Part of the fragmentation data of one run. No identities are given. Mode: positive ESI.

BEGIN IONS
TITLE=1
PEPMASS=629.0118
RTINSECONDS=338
102.061 285
115.068 70
117.084 90
124.073 459
131.061 92
133.078 999
134.079 87
144.069 292
146.084 231
155.089 266
159.092 69
166.078 198
168.097 104
175.091 69
177.102 687
178.105 111
188.091 120
219.109 71
221.126 83
222.130 76
265.145 199
305.138 78
331.150 114
393.182 137
437.209 75
523.239 87
524.245 78
613.305 90
END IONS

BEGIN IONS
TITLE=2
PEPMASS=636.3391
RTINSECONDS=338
89.056 44
102.061 500
111.068 65
115.069 29
117.085 49
124.074 336
131.062 104
133.078 999
134.079 80
144.068 87
146.085 210
155.090 287
157.077 37
159.094 42
161.053 24
161.110 27
166.079 98
168.096 58
175.084 55
177.101 580
178.104 43
188.091 48
199.082 35
199.112 82
210.101 38
221.124 126
243.141 36
569.282 29
END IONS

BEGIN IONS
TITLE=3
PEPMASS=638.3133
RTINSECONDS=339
102.056 411
111.062 37
113.046 57
115.064 20
117.078 48
120.066 21
124.067 312
131.057 43
133.071 999
134.073 60
142.073 22
143.049 23
144.060 64
146.077 158
155.081 184
157.070 22
159.083 23
166.070 36
168.086 71
175.074 61
177.091 361
178.097 42
188.079 33
196.065 20
199.100 45
221.114 63
601.953 21
END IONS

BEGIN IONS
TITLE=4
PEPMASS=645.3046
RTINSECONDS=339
102.056 312
115.063 56
117.079 64
124.067 413
131.056 68
133.071 999
134.074 57
144.060 360
146.076 294
155.082 192
166.070 280
168.086 89
177.091 718
188.080 195
190.097 63
210.093 69
215.104 55
221.112 184
265.135 63
287.111 54
349.145 68
393.161 142
437.184 81
481.206 73
525.225 69
569.254 55
595.268 64
614.259 57
END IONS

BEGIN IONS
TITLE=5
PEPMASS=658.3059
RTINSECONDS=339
102.056 294
117.078 106
124.067 228
131.055 94
133.071 999
134.074 102
138.018 69
144.060 521
146.077 126
155.082 137
160.025 69
166.071 513
177.091 650
178.095 79
188.081 257
199.098 78
210.092 154
221.112 210
222.111 70
254.113 67
265.133 111
277.060 69
305.119 64
331.135 83
393.165 103
567.234 70
569.245 75
613.272 86
END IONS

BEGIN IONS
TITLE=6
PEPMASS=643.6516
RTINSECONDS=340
102.056 604
117.078 169
120.063 79
124.066 459
133.070 999
144.059 291
146.077 194
155.081 268
157.080 76
166.070 166
168.089 207
175.075 75
177.092 719
188.084 100
199.069 101
199.110 82
212.110 93
221.112 263
232.100 84
287.111 71
303.105 78
309.153 80
481.205 109
523.208 79
525.223 84
569.243 109
601.950 150
602.954 90
END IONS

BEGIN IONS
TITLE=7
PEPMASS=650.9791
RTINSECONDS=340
102.056 375
111.059 78
113.046 38
115.061 36
117.077 59
124.067 316
131.054 50
133.070 999
134.075 47
144.059 121
146.077 241
155.081 250
159.081 40
166.070 144
168.086 88
175.077 40
177.092 527
188.080 82
190.096 32
199.100 59
218.072 30
219.099 39
221.112 113
232.103 85
265.133 71
287.114 42
375.152 31
525.229 35
END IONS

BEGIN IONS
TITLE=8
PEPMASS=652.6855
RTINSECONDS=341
89.056 77
102.061 500
110.064 29
113.051 106
115.067 31
117.083 47
120.073 56
124.073 460
131.062 98
133.078 999
134.080 95
142.080 33
144.067 94
146.084 264
155.089 244
159.090 44
166.078 94
168.095 74
175.087 76
177.100 608
178.104 70
199.112 55
203.113 30
210.101 41
219.107 36
221.123 88
249.100 34
327.176 29
END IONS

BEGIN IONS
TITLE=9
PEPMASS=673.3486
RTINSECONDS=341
102.060 167
120.073 72
124.073 164
131.059 67
133.078 999
134.080 127
144.068 740
146.085 90
155.090 155
166.079 462
177.101 893
188.090 354
210.101 124
221.124 218
232.115 211
254.125 108
276.135 86
349.160 71
435.193 66
569.278 92
611.277 128
END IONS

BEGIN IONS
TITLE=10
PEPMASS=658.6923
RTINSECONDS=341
102.061 250
113.052 57
124.073 400
129.093 101
131.064 69
133.077 999
144.068 256
146.083 213
155.087 215
157.122 67
159.093 55
166.079 259
168.094 108
177.100 557
186.112 56
188.091 79
199.111 62
210.101 64
221.124 184
265.146 65
349.159 59
393.191 62
419.205 59
481.228 74
525.254 74
595.286 68
601.984 102
613.299 59
END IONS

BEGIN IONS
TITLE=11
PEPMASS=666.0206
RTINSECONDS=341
89.053 58
102.060 310
117.082 59
124.073 293
129.092 63
131.062 103
133.077 999
134.083 86
144.067 218
146.084 241
152.049 51
155.090 190
166.079 349
168.095 160
175.085 136
177.100 654
178.104 90
188.089 105
190.109 85
199.111 101
210.102 132
221.125 177
232.114 58
265.143 88
287.132 61
539.971 63
621.989 669
622.985 82
END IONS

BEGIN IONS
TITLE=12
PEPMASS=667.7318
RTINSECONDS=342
89.060 66
102.067 495
111.071 59
115.075 85
117.089 56
124.080 583
131.071 77
133.085 999
134.090 144
137.068 74
142.092 80
144.074 119
146.092 464
152.057 64
155.097 276
166.087 111
175.095 88
177.110 659
178.114 61
188.100 70
199.128 61
221.135 211
239.144 56
351.949 53
394.199 48
540.009 51
622.022 806
623.029 118
END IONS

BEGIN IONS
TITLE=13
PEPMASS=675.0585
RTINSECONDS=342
102.067 266
103.053 67
111.072 63
113.060 57
115.073 58
117.091 54
124.079 249
130.064 59
131.071 72
133.085 999
134.087 76
144.075 226
146.093 294
155.098 131
166.088 309
168.103 70
175.097 84
177.111 678
188.101 55
221.140 203
239.141 55
243.120 81
243.150 58
287.147 57
309.187 66
349.179 76
393.206 88
613.336 91
END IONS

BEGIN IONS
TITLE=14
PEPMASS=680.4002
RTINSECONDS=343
102.066 529
115.074 86
124.079 479
131.069 94
133.085 999
134.088 146
144.076 583
146.092 234
155.097 314
166.090 356
168.105 175
174.070 99
175.098 93
177.112 839
178.113 144
185.092 89
188.102 145
196.087 150
210.118 123
218.099 104
221.137 269
232.127 184
249.116 103
265.165 108
283.174 90
287.139 104
622.021 172
656.358 109
END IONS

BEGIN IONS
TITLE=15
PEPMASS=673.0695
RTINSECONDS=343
102.070 288
110.066 164
113.060 240
124.080 396
133.084 999
136.060 163
144.076 209
146.095 284
149.084 125
155.097 200
166.089 509
167.076 155
177.110 609
178.111 137
188.102 317
199.122 158
212.133 127
221.139 417
232.130 157
243.116 145
248.126 131
327.197 155
393.204 133
441.237 173
481.251 211
551.296 128
613.327 148
639.344 122
END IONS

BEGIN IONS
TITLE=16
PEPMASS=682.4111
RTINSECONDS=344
99.936 43
102.068 359
113.058 45
117.089 60
120.081 52
124.081 170
129.056 40
131.070 68
133.086 999
134.090 79
144.079 107
146.094 179
155.100 331
159.099 85
168.109 62
175.095 108
177.112 499
178.116 82
188.101 66
201.131 43
219.119 65
221.137 149
242.128 39
254.143 64
309.113 40
327.199 57
540.007 55
622.024 120
END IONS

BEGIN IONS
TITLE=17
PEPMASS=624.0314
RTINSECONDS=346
393.969 29
455.986 22
475.993 24
477.988 44
540.005 115
558.015 36
622.029 999
624.032 21
END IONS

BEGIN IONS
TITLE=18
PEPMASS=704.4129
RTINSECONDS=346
102.066 378
116.070 213
120.080 259
124.078 153
129.100 452
133.086 999
143.070 142
144.074 224
146.100 265
155.096 280
168.104 180
177.111 228
183.152 140
190.120 146
226.153 161
236.159 146
295.174 205
311.196 175
314.103 138
328.172 140
373.162 150
373.708 138
388.256 144
423.051 146
476.251 155
611.319 150
644.006 244
702.388 178
END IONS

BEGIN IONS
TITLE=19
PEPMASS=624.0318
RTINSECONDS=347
393.969 28
415.972 20
455.985 29
475.993 38
477.988 52
540.004 129
558.015 39
622.029 999
624.031 21
END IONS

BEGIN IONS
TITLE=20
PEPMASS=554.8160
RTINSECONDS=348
102.066 310
124.079 309
126.045 142
133.086 831
138.028 214
144.077 492
146.094 200
147.038 295
149.083 141
155.098 236
166.089 573
174.074 193
175.097 195
177.112 999
188.101 696
196.084 142
205.014 139
221.135 314
233.072 151
240.115 195
251.084 165
262.120 209
271.131 136
335.097 142
349.184 170
437.228 207
444.205 195
525.288 222
END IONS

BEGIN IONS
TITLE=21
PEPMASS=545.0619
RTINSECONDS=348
102.067 420
124.081 387
129.106 189
133.086 999
134.090 147
135.096 143
144.079 226
146.095 183
152.061 190
155.096 199
161.020 111
168.107 146
177.111 727
178.114 179
184.100 131
204.071 110
218.011 123
221.137 136
222.139 104
243.122 106
250.926 116
295.111 109
313.089 104
340.691 109
375.208 114
408.230 124
436.252 104
535.825 117
END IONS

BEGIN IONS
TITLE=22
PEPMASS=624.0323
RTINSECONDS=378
393.970 31
455.986 29
475.993 33
477.988 48
540.006 115
558.015 43
622.030 999
624.033 22
END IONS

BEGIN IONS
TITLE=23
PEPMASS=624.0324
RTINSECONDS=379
393.969 29
413.975 21
455.986 33
475.992 34
477.988 55
540.005 131
558.015 40
622.029 999
624.032 23
END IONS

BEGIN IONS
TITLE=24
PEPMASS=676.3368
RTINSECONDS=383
104.053 605
120.081 212
129.102 388
158.098 111
159.091 162
187.105 97
188.070 891
189.081 142
203.120 208
204.122 104
205.096 583
217.082 279
231.114 86
240.134 85
242.185 143
245.095 999
246.096 122
276.134 120
316.168 151
328.197 87
344.161 335
345.162 138
364.149 412
365.153 109
413.181 213
532.285 152
542.226 284
560.235 92
END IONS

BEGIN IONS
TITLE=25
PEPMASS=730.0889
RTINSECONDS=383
96.044 178
110.069 512
120.080 999
127.088 292
129.102 793
136.076 296
170.129 248
187.142 300
198.082 178
226.158 180
233.191 218
251.147 252
253.167 197
267.147 319
268.133 189
284.130 180
292.126 216
298.146 178
329.181 180
364.106 183
418.224 174
446.235 178
447.193 468
452.213 201
625.317 235
644.111 187
672.400 197
680.349 164
END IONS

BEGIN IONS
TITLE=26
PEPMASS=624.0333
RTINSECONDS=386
393.969 33
413.976 21
455.986 22
475.993 24
477.988 47
540.006 104
558.016 41
622.030 999
END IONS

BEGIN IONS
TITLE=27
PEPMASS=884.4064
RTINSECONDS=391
103.052 248
110.070 585
114.092 230
120.081 539
129.102 999
136.075 345
142.118 209
157.097 202
159.098 253
173.126 203
181.057 203
185.092 223
187.069 251
201.121 403
202.119 200
213.088 491
215.142 251
231.111 354
241.134 233
267.105 311
270.105 248
277.113 210
286.139 217
403.211 202
485.235 205
716.445 380
716.941 370
823.511 276
END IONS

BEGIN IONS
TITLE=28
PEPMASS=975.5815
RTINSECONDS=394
110.070 260
120.083 499
129.102 843
132.082 228
136.075 999
138.053 194
159.091 359
171.145 202
197.130 250
197.167 220
211.141 216
217.135 339
226.081 220
228.168 381
229.117 210
231.161 232
233.164 264
240.134 226
311.149 220
328.125 206
329.174 200
370.200 214
385.204 204
633.359 218
637.334 248
716.944 212
788.972 204
893.521 236
END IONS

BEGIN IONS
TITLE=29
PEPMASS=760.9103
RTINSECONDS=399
104.053 163
105.064 144
110.073 168
120.081 652
129.101 999
130.049 147
130.106 152
136.076 171
172.076 130
172.116 126
187.142 191
197.130 127
199.179 128
201.124 162
215.139 159
216.097 169
217.135 296
226.121 202
231.042 175
231.100 135
235.115 132
240.135 165
243.137 160
255.144 179
259.106 195
357.144 150
517.326 146
716.433 238
END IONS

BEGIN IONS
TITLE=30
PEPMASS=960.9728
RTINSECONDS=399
110.070 252
120.081 999
129.101 755
130.108 209
136.075 293
157.095 206
171.075 227
173.128 222
185.129 330
187.143 245
198.086 234
207.110 242
215.137 210
216.096 458
241.080 245
242.147 279
259.109 371
277.117 220
286.138 250
287.095 237
356.144 223
420.227 209
716.437 385
716.939 287
736.431 200
772.986 437
823.507 395
824.013 346
END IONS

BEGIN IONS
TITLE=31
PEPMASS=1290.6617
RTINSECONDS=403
110.069 309
120.081 999
129.104 469
138.053 283
169.134 288
181.057 264
183.150 285
185.088 264
199.181 319
216.098 414
225.102 245
226.121 285
231.091 259
235.117 271
240.098 269
284.123 695
286.165 264
366.143 243
405.211 257
612.332 274
630.313 293
645.878 276
684.614 331
730.902 240
805.083 274
913.489 262
1188.683 240
1260.099 266
END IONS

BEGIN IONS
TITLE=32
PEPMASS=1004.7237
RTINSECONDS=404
102.053 209
120.081 999
129.102 768
130.107 186
173.130 154
197.128 152
199.070 156
215.137 183
216.096 599
231.103 199
233.059 152
242.150 300
244.092 237
259.108 305
273.154 204
316.113 180
356.144 229
387.179 193
477.241 230
711.348 171
716.442 236
716.938 250
772.990 190
823.510 199
824.010 167
824.511 202
840.387 317
889.036 160
END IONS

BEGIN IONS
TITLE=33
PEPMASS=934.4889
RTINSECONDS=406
110.069 529
120.081 499
129.102 999
132.082 355
159.090 456
181.095 331
184.072 234
187.142 252
200.143 269
217.081 343
217.132 236
225.126 270
226.159 280
227.101 293
234.121 226
237.131 331
248.136 250
285.153 279
287.154 299
288.134 246
295.142 240
304.180 232
307.107 230
319.150 264
346.143 240
505.275 299
596.296 228
734.337 252
END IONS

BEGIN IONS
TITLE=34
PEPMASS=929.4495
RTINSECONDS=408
110.072 637
120.080 999
129.102 963
130.064 310
136.075 985
141.099 320
159.092 398
169.097 427
171.076 274
173.094 265
173.129 403
185.164 350
187.070 260
189.086 277
199.071 312
200.135 291
211.150 312
212.099 270
231.121 360
239.151 298
242.110 260
254.144 270
288.136 322
300.119 443
383.154 296
682.337 424
716.445 272
813.100 377
END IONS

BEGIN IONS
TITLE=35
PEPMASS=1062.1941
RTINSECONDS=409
120.081 999
129.102 768
138.057 255
143.122 231
169.132 302
201.120 276
211.139 266
216.093 264
226.077 409
237.129 404
240.142 221
244.088 240
244.132 314
248.147 255
259.103 235
284.133 262
296.123 247
356.215 214
357.139 233
370.250 259
586.276 235
609.915 233
622.031 219
655.985 278
662.907 219
683.378 224
801.366 221
864.013 219
END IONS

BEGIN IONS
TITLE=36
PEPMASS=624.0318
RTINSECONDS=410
393.970 34
455.986 25
475.992 28
477.988 55
540.005 131
558.016 42
622.030 999
624.032 25
END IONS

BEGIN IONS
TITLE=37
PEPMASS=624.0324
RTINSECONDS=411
393.970 35
455.987 29
475.992 29
477.988 43
540.006 125
558.016 41
622.030 999
624.032 24
END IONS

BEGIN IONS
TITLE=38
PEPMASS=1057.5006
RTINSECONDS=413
116.070 221
120.080 999
129.102 939
136.075 225
159.091 933
173.130 236
181.055 238
199.174 259
201.127 219
220.109 219
226.082 252
237.137 290
240.092 219
243.136 236
244.094 391
245.095 786
259.094 275
284.125 323
299.128 219
338.217 217
344.161 432
391.147 244
413.181 254
503.160 223
520.193 474
740.856 242
775.418 236
820.373 238
END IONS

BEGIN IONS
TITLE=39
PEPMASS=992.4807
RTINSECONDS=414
104.053 324
120.082 684
129.102 403
159.091 908
215.138 404
227.067 251
233.164 247
244.094 516
245.094 834
261.161 305
262.103 999
284.132 275
334.156 303
338.096 400
344.162 855
345.168 277
356.105 430
391.144 528
431.197 296
487.196 324
504.226 450
505.225 314
542.228 599
560.237 424
651.294 324
667.834 277
707.305 366
820.382 253
END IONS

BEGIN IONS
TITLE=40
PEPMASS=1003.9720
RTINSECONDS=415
104.052 306
110.069 425
119.051 395
120.080 999
129.103 295
159.091 367
160.095 284
173.130 350
183.148 381
185.089 469
186.123 262
199.177 331
200.135 276
226.116 257
241.081 262
242.150 295
243.132 486
245.094 403
277.116 403
316.155 262
344.164 425
356.188 279
417.210 375
564.291 290
760.430 265
832.441 364
988.579 312
1003.974 610
END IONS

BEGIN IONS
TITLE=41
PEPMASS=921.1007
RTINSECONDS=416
104.053 337
110.071 180
120.080 338
129.102 305
130.050 612
131.052 136
136.076 419
147.076 999
159.091 429
160.096 151
228.136 174
229.118 159
233.158 136
240.096 220
245.095 330
246.099 137
246.143 616
247.150 142
258.108 341
316.166 181
344.161 541
345.165 198
355.119 146
373.132 206
502.181 137
542.228 335
661.341 148
707.304 180
END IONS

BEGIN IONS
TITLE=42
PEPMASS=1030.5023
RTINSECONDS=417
104.052 175
120.080 440
130.064 148
147.112 253
159.091 999
160.094 176
233.164 122
244.092 164
245.095 490
246.180 193
344.163 389
347.228 517
413.184 160
431.195 121
475.286 495
476.289 134
542.225 271
560.235 143
574.290 178
574.354 329
667.336 250
667.834 133
707.303 209
708.300 142
737.416 172
820.388 121
866.460 154
994.518 123
END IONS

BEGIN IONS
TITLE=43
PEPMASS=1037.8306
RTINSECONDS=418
104.055 495
120.080 605
129.101 371
130.063 214
136.077 287
147.112 293
159.092 739
160.095 192
201.122 230
202.082 209
217.090 194
226.076 252
233.167 277
240.104 212
245.095 999
246.182 195
301.136 265
308.167 214
318.146 356
335.173 189
344.161 870
345.166 257
347.228 214
413.185 199
431.201 273
475.284 192
542.232 230
1037.820 510
END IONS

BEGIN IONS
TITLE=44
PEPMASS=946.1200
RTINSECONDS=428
120.082 999
129.101 825
130.066 367
136.077 564
138.053 311
141.103 186
159.092 594
167.119 248
169.129 189
171.149 184
173.128 224
183.145 214
201.092 244
203.083 199
215.136 284
228.102 184
244.093 194
247.139 206
266.159 186
277.119 192
284.124 228
284.153 233
346.172 197
558.307 206
605.333 194
687.354 194
760.385 187
767.386 233
END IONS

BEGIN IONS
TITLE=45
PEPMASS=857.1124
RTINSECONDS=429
110.071 286
120.081 999
127.086 193
129.068 217
129.102 821
130.064 195
136.075 438
147.077 186
155.080 300
159.089 485
160.093 213
169.130 189
170.058 217
186.085 195
195.113 220
197.127 291
203.085 190
209.100 186
213.086 386
281.154 182
284.126 212
286.124 264
345.166 209
367.200 215
368.190 269
381.199 187
382.215 202
427.181 196
END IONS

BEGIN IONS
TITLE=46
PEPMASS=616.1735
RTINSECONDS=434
102.067 37
110.071 44
125.990 73
133.091 38
208.109 40
230.744 38
317.108 37
339.276 36
345.950 36
353.022 35
355.232 35
368.374 42
429.980 47
456.030 47
485.255 35
498.154 45
520.195 35
521.229 37
540.001 45
542.318 35
556.163 43
557.161 254
558.012 51
558.163 162
559.161 77
612.126 42
614.178 99
616.175 999
END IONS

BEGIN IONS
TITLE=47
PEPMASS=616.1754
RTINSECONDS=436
153.038 10
337.141 12
496.156 12
498.146 38
499.151 19
544.153 15
555.165 38
556.171 30
557.162 482
557.240 22
558.165 217
558.248 14
559.164 34
602.164 11
614.179 66
616.175 999
END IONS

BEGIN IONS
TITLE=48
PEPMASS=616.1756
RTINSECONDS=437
498.148 43
499.153 13
543.145 13
555.167 36
556.166 11
557.161 490
558.164 142
559.166 29
598.173 14
614.178 65
616.175 999
END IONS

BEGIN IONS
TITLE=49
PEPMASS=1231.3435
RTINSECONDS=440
120.080 277
129.102 333
138.057 185
141.101 170
150.055 156
207.115 173
216.101 159
229.132 197
272.164 235
326.989 197
394.213 169
498.152 247
522.260 173
571.169 433
597.149 233
603.349 162
613.177 269
615.172 999
616.169 676
617.172 355
644.012 189
684.862 241
780.782 165
875.118 233
1131.578 203
1221.680 211
1227.746 175
1231.345 600
END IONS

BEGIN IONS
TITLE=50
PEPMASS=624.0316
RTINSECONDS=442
393.970 33
415.971 22
455.986 25
475.992 34
477.987 61
540.005 137
558.016 46
622.029 999
624.031 20
END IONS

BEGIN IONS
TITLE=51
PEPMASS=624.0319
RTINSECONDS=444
393.971 27
413.976 20
455.986 30
475.992 27
477.988 49
540.006 124
558.015 39
622.030 999
624.031 25
END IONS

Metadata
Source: Homo sapiens
MS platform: maXis
Sample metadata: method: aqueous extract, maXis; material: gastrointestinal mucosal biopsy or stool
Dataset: Human dataset
Keywords: Human, Gastrointestinal tract
Repository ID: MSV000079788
